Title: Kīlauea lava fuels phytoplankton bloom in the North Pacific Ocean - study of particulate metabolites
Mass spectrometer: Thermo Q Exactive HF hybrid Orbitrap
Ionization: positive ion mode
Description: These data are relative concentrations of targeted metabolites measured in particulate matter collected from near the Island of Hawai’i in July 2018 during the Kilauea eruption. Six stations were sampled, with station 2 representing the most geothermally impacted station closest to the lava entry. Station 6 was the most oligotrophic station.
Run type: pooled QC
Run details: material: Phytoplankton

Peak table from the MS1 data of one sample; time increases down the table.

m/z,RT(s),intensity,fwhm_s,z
217.1071,150,6.1e4,6,-
222.5734,150,4.6e4,3,-
173.0808,150,4.0e4,6,-
99.0141,151,1.0e5,6,-
142.0543,151,3.9e4,68,-
99.0140,152,7.8e4,3,-
216.0962,154,1.3e5,32,-
171.1015,154,8.2e4,25,-
291.1057,154,4.4e4,68,-
99.0140,155,8.4e4,2,-
141.9835,155,7.9e4,4,-
200.9910,155,4.3e4,5,-
99.5316,155,3.9e5,219,-
185.1171,155,4.8e4,6,-
245.1860,156,1.4e5,4,-
227.2006,156,3.9e4,91,-
258.0423,157,5.5e4,7,-
159.9692,157,4.9e5,171,-
124.0413,157,3.2e5,7,-
141.9835,157,7.9e4,3,-
295.1653,157,6.1e4,4,-
256.0443,157,6.0e4,7,-
191.0307,157,4.2e4,3,-
99.0140,158,9.6e4,3,-
111.5222,158,4.9e4,20,-
206.0672,159,5.2e4,4,-
141.9834,159,7.9e4,2,-
200.9911,160,4.6e4,7,-
185.1166,160,4.3e4,5,-
185.1172,163,5.5e4,7,-
141.9835,163,7.8e4,4,-
216.0949,163,1.3e5,7,-
94.5472,164,8.9e4,20,-
216.0960,165,1.5e5,7,-
141.9835,165,9.5e4,3,-
217.9539,166,3.8e4,25,-
159.0111,166,5.4e4,140,-
222.5717,166,5.1e4,18,-
167.0703,167,4.1e4,42,-
181.0856,167,4.3e4,2,-
